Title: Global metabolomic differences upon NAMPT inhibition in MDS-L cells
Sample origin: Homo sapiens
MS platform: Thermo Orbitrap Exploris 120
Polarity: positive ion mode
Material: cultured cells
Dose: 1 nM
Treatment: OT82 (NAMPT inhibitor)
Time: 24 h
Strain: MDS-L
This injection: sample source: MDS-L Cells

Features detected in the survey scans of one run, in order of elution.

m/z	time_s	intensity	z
129.979	242	2.0e5	-
952.128	242	1.5e5	-
247.943	242	1.4e5	-
142.991	242	1.0e5	-
135.970	242	7.5e4	-
200.996	242	3.8e5	-
118.029	242	1.0e5	-
193.999	242	8.7e4	-
114.961	242	7.8e4	-
301.474	242	6.5e4	-
121.966	242	2.1e5	-
261.491	242	1.3e5	-
169.006	242	1.0e5	-
246.862	242	8.6e4	-
103.956	243	8.5e4	-
138.480	243	4.1e5	-
857.471	243	1.2e5	-
188.457	243	1.2e5	-
119.957	243	6.8e4	-
160.984	243	6.3e4	-
141.995	243	2.1e5	-
113.528	243	1.3e5	-
124.978	243	1.0e5	-
201.991	243	9.9e4	-
114.055	243	6.3e4	-
709.935	243	1.4e5	-
271.227	243	8.3e4	-
154.486	244	9.2e4	-
177.981	244	8.4e4	-
214.004	244	8.1e4	-
145.990	244	6.6e4	-
226.012	244	5.6e4	-
150.988	244	9.4e4	-
189.980	244	1.0e5	-
290.913	244	7.3e4	-
329.919	244	7.2e4	-
206.938	244	7.1e4	-
100.932	244	7.0e4	-
143.959	245	1.6e5	-
117.982	245	1.1e5	-
714.645	245	8.1e4	-
109.970	245	5.1e4	-
156.976	245	1.5e5	-
261.465	245	8.2e4	-
115.527	245	6.4e4	-
167.986	245	5.7e4	-
110.050	245	5.5e4	-
186.076	245	4.8e4	-
145.985	245	1.3e5	-
110.009	245	1.0e5	-
177.981	245	8.1e4	-
369.352	245	6.1e4	-
160.097	245	5.5e4	-
98.016	245	2.4e5	-
113.518	245	1.4e5	-
78.999	245	1.3e5	-
101.012	245	1.2e5	-
155.967	245	7.9e4	-
236.957	245	6.5e4	-
176.950	245	5.5e4	-
146.973	246	9.3e4	-
112.022	246	8.0e4	-
188.458	246	7.5e4	-
163.491	246	6.8e4	-
173.978	246	6.7e4	-
249.593	246	6.6e4	-
130.978	246	6.4e4	-
100.040	246	6.1e4	-
187.959	246	5.9e4	-
202.509	246	4.9e4	-
119.523	246	7.1e4	-
201.008	246	6.0e4	-
362.226	247	5.1e4	-
224.965	247	5.0e4	-
145.985	247	1.1e5	-
233.470	247	8.1e4	-
301.474	247	7.9e4	-
114.517	247	7.2e4	-
135.970	247	6.6e4	-
87.081	247	5.4e4	-
143.959	247	1.1e5	-
828.089	247	7.6e4	-
158.993	247	6.5e4	-
187.959	247	6.2e4	-
169.658	247	4.6e4	-
369.352	247	8.1e4	-
224.465	247	8.0e4	-
128.971	247	7.0e4	-
147.984	247	6.7e4	-
179.991	247	5.8e4	-
98.499	247	4.1e4	-
120.026	248	1.1e5	-
404.817	248	9.4e4	-
69.495	248	7.4e4	-
251.929	248	6.2e4	-
238.463	248	4.8e4	-
163.965	248	4.1e4	-
330.916	248	3.8e4	-
230.962	248	3.5e4	-
98.016	248	1.7e5	-
